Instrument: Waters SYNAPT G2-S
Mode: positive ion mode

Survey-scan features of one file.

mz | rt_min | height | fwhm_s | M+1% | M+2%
775.542 | 12.57 | 4.7e2 | 9 | - | -
877.802 | 12.57 | 4.2e2 | 12 | - | -
815.704 | 12.57 | 3.5e2 | 12 | - | -
696.578 | 12.57 | 3.4e2 | 28 | - | -
726.534 | 12.58 | 5.5e2 | 77 | - | -
719.527 | 12.58 | 4.9e2 | 6 | - | -
870.702 | 12.58 | 3.8e2 | 33 | - | -
413.272 | 12.58 | 3.6e2 | 12 | - | -
857.692 | 12.58 | 3.6e2 | 9 | - | -
774.543 | 12.60 | 8.4e2 | 21 | 44 | -
876.713 | 12.60 | 4.3e2 | 17 | - | -
240.233 | 12.60 | 4.2e2 | 63 | - | -
686.556 | 12.60 | 3.8e2 | 25 | - | -
638.608 | 12.62 | 1.5e3 | 8 | 45 | -
645.461 | 12.62 | 5.7e2 | 43 | - | -
495.353 | 12.62 | 4.6e2 | 43 | - | -
682.516 | 12.62 | 3.8e2 | 10 | - | -
829.709 | 12.62 | 3.4e2 | 8 | - | -
782.724 | 12.63 | 4.6e2 | 43 | - | -
846.695 | 12.63 | 4.5e2 | 16 | - | -
215.126 | 12.63 | 3.4e2 | 45 | - | -
816.589 | 12.66 | 1.5e3 | 15 | 53 | -
457.272 | 12.66 | 1.3e3 | 20 | - | -
578.660 | 12.66 | 1.0e3 | 14 | 44 | -
876.801 | 12.66 | 7.7e2 | 12 | - | -
780.593 | 12.66 | 7.6e2 | 16 | 82 | -
789.634 | 12.66 | 7.2e2 | 40 | - | -
689.484 | 12.66 | 7.0e2 | 18 | 48 | -
776.542 | 12.66 | 6.5e2 | 12 | - | -
898.773 | 12.66 | 6.4e2 | 16 | - | -
837.774 | 12.66 | 4.6e2 | 29 | - | -
829.675 | 12.66 | 4.5e2 | 13 | - | -
549.487 | 12.66 | 4.4e2 | 14 | - | -
821.745 | 12.66 | 4.3e2 | 22 | - | -
920.703 | 12.66 | 4.2e2 | 12 | 51 | -
775.621 | 12.66 | 4.1e2 | 39 | - | -
856.728 | 12.66 | 4.1e2 | 27 | - | -
872.714 | 12.66 | 3.9e2 | 42 | - | -
834.748 | 12.66 | 3.8e2 | 27 | - | -
839.788 | 12.66 | 3.7e2 | 28 | - | -
827.655 | 12.66 | 3.6e2 | 24 | - | -
822.754 | 12.68 | 7.8e2 | 31 | - | -
857.698 | 12.68 | 6.3e2 | 28 | - | -
551.502 | 12.68 | 5.5e2 | 45 | - | -
395.167 | 12.68 | 4.7e2 | 49 | - | -
813.691 | 12.68 | 4.5e2 | 7 | - | -
780.709 | 12.68 | 4.1e2 | 17 | - | -
891.671 | 12.68 | 4.1e2 | 43 | - | -
783.603 | 12.68 | 3.4e2 | 35 | - | -
923.747 | 12.70 | 4.9e2 | 22 | - | -
720.525 | 12.70 | 4.4e2 | 29 | - | -
365.139 | 12.70 | 3.8e2 | 8 | - | -
827.706 | 12.70 | 3.7e2 | 9 | - | -
774.551 | 12.71 | 4.8e2 | 10 | - | -
919.697 | 12.71 | 4.6e2 | 13 | - | -
855.674 | 12.71 | 3.9e2 | 19 | - | -
817.594 | 12.73 | 6.4e2 | 15 | - | -
826.626 | 12.73 | 5.1e2 | 20 | - | -
849.773 | 12.73 | 4.6e2 | 27 | - | -
776.529 | 12.73 | 3.8e2 | 10 | - | -
781.600 | 12.73 | 3.5e2 | 9 | - | -
732.515 | 12.75 | 5.7e2 | 7 | - | -
694.633 | 12.75 | 4.9e2 | 28 | - | -
761.579 | 12.75 | 4.6e2 | 9 | - | -
663.450 | 12.75 | 3.8e2 | 25 | - | -
351.142 | 12.75 | 3.7e2 | 20 | - | -
792.708 | 12.75 | 3.4e2 | 27 | - | -
825.773 | 12.77 | 4.5e2 | 26 | - | -
733.540 | 12.77 | 3.9e2 | 28 | - | -
1084.806 | 12.77 | 3.4e2 | 17 | - | -
815.658 | 12.78 | 5.3e2 | 10 | - | -
393.298 | 12.78 | 3.8e2 | 16 | - | -
762.580 | 12.78 | 3.7e2 | 10 | - | -
418.265 | 12.78 | 3.7e2 | 18 | - | -
855.690 | 12.78 | 3.6e2 | 9 | - | -
859.701 | 12.80 | 4.5e2 | 9 | - | -
827.633 | 12.80 | 4.2e2 | 20 | - | -
594.371 | 12.80 | 3.9e2 | 43 | - | -
747.553 | 12.80 | 3.9e2 | 34 | - | -
771.560 | 12.80 | 3.7e2 | 11 | - | -
829.667 | 12.82 | 7.0e2 | 17 | - | -
357.211 | 12.82 | 6.5e2 | 19 | - | -
897.730 | 12.82 | 5.8e2 | 16 | 58 | -
869.702 | 12.82 | 5.7e2 | 19 | - | -
864.677 | 12.82 | 4.3e2 | 24 | - | -
171.150 | 12.82 | 4.1e2 | 23 | - | -
283.264 | 12.82 | 3.8e2 | 27 | - | -
761.601 | 12.82 | 3.5e2 | 28 | - | -
583.406 | 12.82 | 3.4e2 | 15 | - | -
505.183 | 12.83 | 8.2e2 | 44 | - | -
803.651 | 12.83 | 6.2e2 | 47 | - | -
768.705 | 12.83 | 5.4e2 | 20 | - | -
832.692 | 12.83 | 4.9e2 | 15 | - | -
506.321 | 12.83 | 4.5e2 | 8 | - | -
644.446 | 12.83 | 4.2e2 | 12 | - | -
770.559 | 12.83 | 4.0e2 | 24 | - | -
895.712 | 12.83 | 3.6e2 | 23 | - | -
570.460 | 12.83 | 3.4e2 | 29 | - | -
859.716 | 12.85 | 7.6e2 | 25 | - | -
738.574 | 12.85 | 5.0e2 | 22 | - | -
